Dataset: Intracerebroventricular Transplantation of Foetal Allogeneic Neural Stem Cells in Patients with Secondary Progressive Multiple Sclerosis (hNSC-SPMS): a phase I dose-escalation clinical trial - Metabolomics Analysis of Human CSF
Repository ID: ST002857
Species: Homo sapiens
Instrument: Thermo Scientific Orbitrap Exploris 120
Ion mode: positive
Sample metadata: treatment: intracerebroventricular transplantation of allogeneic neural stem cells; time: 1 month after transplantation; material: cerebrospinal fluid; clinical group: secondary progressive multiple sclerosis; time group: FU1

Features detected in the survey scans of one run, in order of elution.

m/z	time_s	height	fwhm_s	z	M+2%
103.0533	36	5.3e5	2	-	-
261.0055	36	5.1e5	2	1	31
75.0323	36	3.5e5	2	-	-
118.0351	36	3.2e5	2	-	-
286.9585	36	2.9e5	2	-	-
90.0454	36	2.2e5	1	-	-
216.9507	36	2.2e5	1	-	-
110.5417	36	2.0e5	2	-	-
84.0345	36	1.9e5	2	-	-
128.5198	36	1.8e5	2	-	-
182.9623	36	1.8e5	2	-	-
245.9947	36	1.6e5	2	-	-
281.0615	36	1.6e5	2	-	-
73.0279	36	1.5e5	2	-	-
92.5414	36	1.5e5	2	-	-
260.0102	36	1.3e5	2	-	-
424.9560	36	1.3e5	2	-	-
337.9695	36	1.2e5	2	-	-
72.5295	36	1.1e5	2	-	-
283.0263	36	1.1e5	2	-	-
232.1727	36	9.7e4	2	-	-
244.0522	36	9.7e4	2	-	-
87.0042	36	9.1e4	2	-	-
310.9753	36	8.4e4	2	-	-
327.9851	36	8.0e4	2	-	-
354.0817	36	8.0e4	2	-	-
202.9706	36	7.9e4	2	-	-
234.1193	36	7.3e4	2	-	-
104.0534	36	7.0e4	2	-	-
384.9254	36	6.7e4	2	-	-
79.5196	36	6.6e4	1	-	-
69.0317	36	6.0e4	2	-	-
254.9868	36	5.5e4	1	-	-
272.9417	36	7.2e5	2	-	-
124.0412	36	6.2e5	2	-	-
244.9468	36	6.1e5	2	1	-
284.0215	36	5.1e5	2	1	24
82.0396	36	3.5e5	2	-	-
280.0630	36	3.3e5	2	-	-
97.0533	36	3.2e5	2	-	-
97.5517	36	3.1e5	2	-	-
156.0141	36	3.1e5	2	-	-
93.0390	36	2.3e5	2	-	-
243.0536	36	2.1e5	2	-	-
317.5725	36	1.9e5	2	-	-
109.5608	36	1.8e5	2	-	-
80.0343	36	1.8e5	2	-	-
140.0278	36	1.5e5	2	-	-
144.0656	36	1.4e5	2	-	-
142.0349	36	1.4e5	2	-	-
122.5371	36	1.3e5	2	-	-
114.5585	36	1.2e5	2	-	-
287.9592	36	1.2e5	2	-	-
288.9559	36	1.2e5	2	-	-
87.5343	36	1.2e5	2	-	-
103.0505	36	1.2e5	2	-	-
86.9927	36	1.1e5	2	-	-
232.1656	36	1.1e5	1	-	-
281.5618	36	1.0e5	2	-	-
340.9167	36	1.0e5	2	-	-
471.2076	36	9.6e4	2	-	-
107.0398	36	9.5e4	2	-	-
90.0467	36	8.9e4	1	-	-
206.6490	36	8.8e4	2	-	-
239.0163	36	8.8e4	2	-	-
401.9398	36	8.6e4	2	-	-
216.0003	36	8.2e4	2	-	-
105.0035	36	7.6e4	2	-	-
257.9396	36	6.6e4	2	-	-
112.0558	36	6.4e4	2	-	-
299.9638	36	6.1e4	2	-	-
139.5273	37	6.7e5	2	-	-
118.0864	37	5.6e5	2	-	-
108.0734	37	5.2e5	1	-	-
218.1570	37	3.4e5	2	2	-
103.5482	37	2.9e5	2	-	-
116.5866	37	2.2e5	1	-	-
80.5321	37	2.1e5	2	-	-
242.6233	37	2.1e5	2	2	-
268.0142	37	2.1e5	2	-	-
102.0552	37	1.8e5	2	-	-
92.5406	37	1.8e5	2	-	-
114.9716	37	1.7e5	2	-	-
286.0259	37	1.7e5	2	-	-
250.9605	37	1.6e5	2	-	-
284.0802	37	1.5e5	2	-	-
164.0669	37	1.5e5	2	-	-
195.0620	37	1.4e5	4	-	-
161.9696	37	1.4e5	2	-	-
149.5973	37	1.3e5	1	-	-
270.0310	37	1.3e5	2	-	-
425.9524	37	1.2e5	2	-	-
165.0509	37	1.1e5	2	-	-
298.0818	37	9.6e4	1	-	-
88.5033	37	6.6e4	2	-	-
188.1283	37	6.4e4	2	-	-
186.4831	37	6.2e4	2	-	-
192.0618	37	5.7e4	1	-	-
325.0887	37	3.1e5	1	-	-
121.0649	37	2.7e5	2	-	-
130.0863	37	2.6e5	2	-	-
147.0251	37	2.6e5	2	-	-
134.0450	37	2.3e5	2	-	-
314.1041	37	2.0e5	1	-	-
140.5260	37	1.7e5	2	-	-
103.0392	37	1.7e5	2	-	-
78.0370	37	1.7e5	2	-	-
227.9446	37	1.1e5	2	-	-
172.0386	37	1.1e5	2	-	-
140.0557	37	9.4e4	2	-	-
231.0351	37	8.9e4	2	-	-
98.0526	37	6.2e4	2	-	-
119.0141	37	2.1e5	2	-	-
133.0973	37	1.8e5	1	-	-
311.9718	37	1.3e5	2	-	-
304.9690	37	1.2e5	2	-	-
355.9800	37	1.2e5	2	-	-
246.9447	37	9.4e4	3	-	-
404.9228	37	4.4e5	1	-	-
156.0768	37	4.3e5	3	-	-
540.8878	37	1.4e5	2	-	-
252.9475	37	1.4e5	1	-	-
291.9765	38	5.4e5	1	-	-
250.9500	38	4.4e5	1	-	-
540.8982	38	3.6e5	1	-	-
472.9106	38	3.6e5	1	-	-
727.8636	38	2.6e5	2	-	-
608.8862	38	2.4e5	1	-	-
358.9299	38	2.0e5	1	-	-
334.9151	38	1.4e5	1	-	-
290.9424	38	1.3e5	1	-	-
562.8923	38	1.3e5	1	-	-
205.9578	38	5.4e5	2	-	-
714.8631	38	4.9e5	1	2	-
177.9961	38	2.8e5	2	-	-
749.3579	38	2.5e5	2	1	-
646.8756	38	2.4e5	1	-	-
426.9174	38	2.1e5	1	-	-
728.8603	38	1.9e5	1	-	-
874.3359	38	1.3e5	1	2	-
402.9024	38	1.3e5	1	-	-
470.8899	38	1.2e5	1	-	-
864.8368	38	1.2e5	1	-	-
806.8474	38	1.1e5	1	-	-
538.8773	38	1.0e5	1	-	-
738.8599	38	9.5e4	1	-	-
174.0292	38	8.3e4	2	-	-
185.1148	38	8.2e4	2	-	-
288.9223	38	7.4e5	2	-	-
850.8376	38	5.5e5	2	1	-
220.9345	38	5.2e5	2	-	-
658.3742	38	5.2e5	2	1	-
782.8504	38	5.0e5	2	2	-
817.3453	38	3.4e5	1	2	-
298.1875	38	2.9e5	2	-	-
681.3705	38	2.3e5	2	-	-
589.8855	38	2.3e5	2	-	-
851.3392	38	2.2e5	2	2	-
722.8516	38	1.9e5	1	-	-
858.8257	38	1.6e5	1	-	-
152.9472	38	1.5e5	2	-	-
824.8319	38	1.4e5	1	-	-
756.8445	38	1.4e5	1	-	-
161.1284	38	1.4e5	2	-	-
156.0421	38	1.3e5	3	-	-
953.3199	38	1.2e5	1	-	-
892.8192	38	1.1e5	1	-	-
606.8644	38	1.1e5	1	-	-
810.8257	38	8.0e4	1	-	-
630.8802	38	7.8e4	1	-	-
356.9100	39	3.7e5	2	-	-
918.8252	39	3.1e5	1	2	-
764.8335	39	2.5e5	2	-	-
885.3330	39	1.9e5	1	-	-
83.0217	39	1.7e5	3	-	-
900.8069	39	1.6e5	1	-	-
562.1287	39	1.6e5	4	-	-
325.2352	39	1.5e5	2	-	-
742.8388	39	1.1e5	1	-	-
931.3252	39	9.8e4	1	2	-
709.1679	39	7.6e4	1	-	-
131.9037	39	7.5e4	2	-	-
106.0266	39	7.4e4	1	-	-
963.8165	39	7.2e5	1	-	-
862.3366	39	6.7e5	1	2	-
941.3219	39	6.1e5	1	1	-
692.3679	39	5.4e5	2	2	-
733.8481	39	4.9e5	1	-	-
699.8542	39	4.8e5	1	-	-
801.8351	39	4.7e5	1	-	-
896.3303	39	4.5e5	1	2	-
835.8291	39	4.4e5	1	-	-
665.8611	39	4.4e5	1	-	-
185.0420	39	4.3e5	4	-	-
869.8225	39	3.9e5	1	-	-
293.2087	39	3.8e5	4	-	-
696.8462	39	3.5e5	2	-	-
560.8719	39	3.4e5	2	-	-
327.0516	39	3.2e5	2	-	-
903.8168	39	3.2e5	1	-	-
628.8589	39	3.1e5	2	-	-
922.8003	39	3.1e5	1	-	-
631.8672	39	3.0e5	1	-	-
487.1091	39	2.9e5	4	-	-
832.8209	39	2.4e5	1	-	-
937.8101	39	2.1e5	1	-	-
321.2400	39	1.9e5	4	-	-
870.3245	39	1.5e5	1	-	-
259.0641	39	1.5e5	2	-	-
383.2041	39	1.4e5	4	-	-
926.8135	39	1.4e5	1	-	-
829.3444	39	1.3e5	1	-	-
768.3430	39	1.3e5	1	-	-
193.1311	39	1.3e5	1	-	-
319.2244	39	1.1e5	2	-	-
650.8504	39	7.1e5	1	-	-
601.3845	39	7.0e5	1	2	-
914.8133	39	6.7e5	1	-	-
135.0029	39	6.5e5	2	-	-
767.8416	39	6.4e5	1	-	-
642.8634	39	6.2e5	1	-	-
880.8194	39	6.1e5	1	-	-
270.9777	39	5.8e5	2	-	-
718.8381	39	5.7e5	1	-	-
205.1547	39	5.5e5	2	-	-
174.9380	39	5.4e5	2	-	-
786.8251	39	4.9e5	1	-	-
492.8842	39	4.2e5	2	-	-
948.8075	39	4.1e5	1	-	-
424.8971	39	4.0e5	2	-	-
608.8694	39	3.7e5	1	-	-
244.9237	39	3.7e5	1	-	-
411.0937	39	3.3e5	4	1	-
381.2976	39	3.3e5	4	-	-
854.8129	39	3.2e5	1	-	-
169.0947	39	2.8e5	2	-	-
813.3341	39	2.8e5	1	-	-
779.3394	39	2.4e5	1	-	-
707.1696	39	2.2e5	4	-	-
146.1652	39	2.1e5	3	-	-
291.1931	39	1.6e5	3	-	-
256.9620	39	1.6e5	1	-	-
531.0138	39	1.5e5	1	-	-
467.1022	39	1.4e5	3	-	-
493.2022	39	1.3e5	2	-	-
106.9508	39	3.2e5	1	-	-
441.1885	39	2.5e5	4	-	-
575.1057	39	1.2e5	3	-	-
200.0407	40	3.7e5	2	-	-
179.0903	40	3.4e5	1	-	-
287.0704	40	3.2e5	1	-	-
355.0578	40	2.8e5	1	-	-
714.6719	40	5.9e5	1	-	-
337.0751	40	1.2e5	4	-	-
150.9323	40	5.1e5	1	-	-
396.7897	40	4.3e5	1	-	-
561.1279	40	3.6e5	4	-	-
554.6458	40	6.8e5	1	-	-
456.6995	40	6.1e5	1	-	-
396.7438	40	5.4e5	1	-	-
504.6754	40	5.0e5	1	-	-
338.7851	40	4.9e5	1	-	-
562.6340	40	4.4e5	1	-	-
142.9006	40	3.6e5	2	-	-
365.1935	40	3.1e5	4	-	-
708.1702	40	1.6e5	4	-	-
374.9451	40	1.5e5	1	-	-
434.9007	40	1.5e5	1	-	-
436.6877	41	7.4e5	1	-	-
494.6465	41	7.3e5	1	-	-
664.5287	41	7.2e5	1	-	-
308.9546	41	7.2e5	1	-	-
270.7976	41	7.1e5	1	-	-
610.5638	41	6.7e5	1	-	-
666.5255	41	6.6e5	1	-	-
330.7533	41	6.2e5	1	-	-
506.6263	41	6.1e5	1	-	-
544.6170	41	6.1e5	1	-	-
422.8748	41	5.9e5	1	-	-
504.6295	41	5.6e5	1	-	-
274.7918	41	5.5e5	1	-	-
484.8276	41	5.4e5	1	-	-
722.4871	41	5.4e5	1	-	-
250.9959	41	5.0e5	2	-	-
386.7149	41	5.0e5	1	-	-
542.7863	41	5.0e5	1	-	-
328.9986	41	4.8e5	1	-	-
564.5850	41	4.7e5	1	-	-
724.4842	41	4.7e5	1	-	-
502.8746	41	4.5e5	1	-	-
316.9863	41	4.3e5	1	-	-
668.5225	41	4.2e5	1	-	-
480.8333	41	4.1e5	2	-	-
426.8687	41	4.0e5	1	-	-
662.5315	41	4.0e5	1	-	-
600.7450	41	3.9e5	1	-	-
622.5439	41	3.7e5	1	-	-
214.8360	41	3.7e5	1	-	-
598.7480	41	3.7e5	2	-	-
212.8389	41	3.7e5	2	-	-
538.7918	41	3.6e5	1	-	-
562.5878	41	3.6e5	1	-	-
508.6235	41	3.6e5	1	-	-
328.7563	41	3.6e5	1	-	-
796.4196	41	3.5e5	1	-	-
444.6735	41	3.4e5	1	-	-
506.8684	41	3.3e5	1	-	-
566.5823	41	3.2e5	1	-	-
658.7055	41	3.0e5	2	-	-
624.5409	41	3.0e5	1	-	-
602.5756	41	3.0e5	1	-	-
368.9103	41	3.0e5	1	-	-
602.7421	41	2.8e5	1	-	-
656.7065	41	2.7e5	1	-	-
716.6654	41	2.6e5	2	-	-
544.7835	41	2.3e5	1	-	-
170.9697	41	2.2e5	1	-	-
320.7706	41	2.2e5	1	-	-
259.0276	41	1.9e5	1	-	-
554.6022	41	1.9e5	1	-	-
427.2208	41	1.4e5	4	-	-
728.6745	41	7.2e5	1	-	-
846.5884	41	7.1e5	1	-	-
221.0421	41	7.0e5	1	-	-
482.8305	41	7.0e5	1	-	-
786.4366	41	6.8e5	1	-	-
788.6302	41	6.6e5	1	-	-
778.4482	41	6.5e5	1	-	-
842.5940	41	5.7e5	1	-	-
848.5856	41	5.6e5	1	-	-
904.5470	41	5.4e5	1	-	-
784.6361	41	5.3e5	1	-	-
164.0293	41	5.2e5	2	-	-
730.6717	41	5.2e5	1	-	-
608.7631	41	5.0e5	1	-	-
726.6773	41	5.0e5	1	-	-
798.4166	41	4.9e5	1	-	-
378.7291	41	4.8e5	1	-	-
510.8168	41	4.4e5	1	-	-
90.0550	41	4.3e5	1	-	-
902.5500	41	4.2e5	1	-	-
674.7101	41	3.8e5	1	-	-
788.4335	41	3.6e5	1	-	-
790.6268	41	3.4e5	1	-	-
800.4133	41	2.8e5	1	-	-
898.3602	41	2.6e5	1	-	-
794.4223	41	2.4e5	1	-	-
512.8138	41	2.2e5	1	-	-
840.4007	41	2.1e5	1	-	-
900.5528	41	2.0e5	1	-	-
686.6897	41	1.5e5	1	-	-
626.7342	41	1.4e5	1	-	-
264.1189	41	6.7e5	1	-	-
550.8045	41	6.4e5	1	-	-
152.0220	41	6.4e5	2	-	-
614.7542	41	6.2e5	1	-	-
436.8840	41	5.7e5	1	-	-
616.9476	41	4.9e5	1	-	-
666.7217	41	4.9e5	1	-	-
556.7955	41	4.4e5	1	-	-
434.8869	41	4.2e5	1	-	-
618.9444	41	3.3e5	1	-	-
263.0268	41	3.2e5	1	-	-
385.1313	41	1.8e5	1	-	-
790.8237	41	1.7e5	1	-	-
792.8199	41	1.7e5	1	-	-
496.8572	41	1.7e5	1	-	-
604.9353	41	1.4e5	1	-	-
501.0302	42	5.8e5	1	-	-
211.0188	42	5.5e5	1	-	-
354.0771	42	4.9e5	2	-	-
263.0082	42	4.5e5	1	-	-
145.0476	42	4.5e5	1	-	-
231.1450	42	3.6e5	1	-	-
614.9506	42	3.5e5	1	-	-
438.8810	42	3.4e5	1	-	-
117.0547	42	2.2e5	2	-	-
412.0358	42	2.1e5	1	-	-
129.0659	42	1.9e5	3	-	-
153.0757	42	1.8e5	1	-	-
672.9095	42	1.6e5	1	-	-
674.9064	42	1.6e5	1	-	-
135.0652	42	1.5e5	2	-	-
163.0602	42	1.4e5	4	-	-
469.9945	42	1.3e5	1	-	-
310.1132	42	5.3e5	2	-	-
233.0631	42	3.7e5	2	-	-
249.1557	42	3.2e5	1	-	-
335.0948	42	2.9e5	1	-	-
429.0623	42	2.2e5	1	-	-
245.1356	42	2.2e5	1	-	-
133.0738	42	2.1e5	1	-	-
255.0967	42	1.5e5	1	-	-
99.0442	42	1.3e5	2	-	-
165.0757	42	1.3e5	3	-	-
277.0893	42	1.0e5	2	-	-
129.0545	42	2.1e5	1	-	-
235.0787	42	1.8e5	2	-	-
170.0326	42	1.6e5	2	-	-
257.0743	42	3.9e5	1	-	-
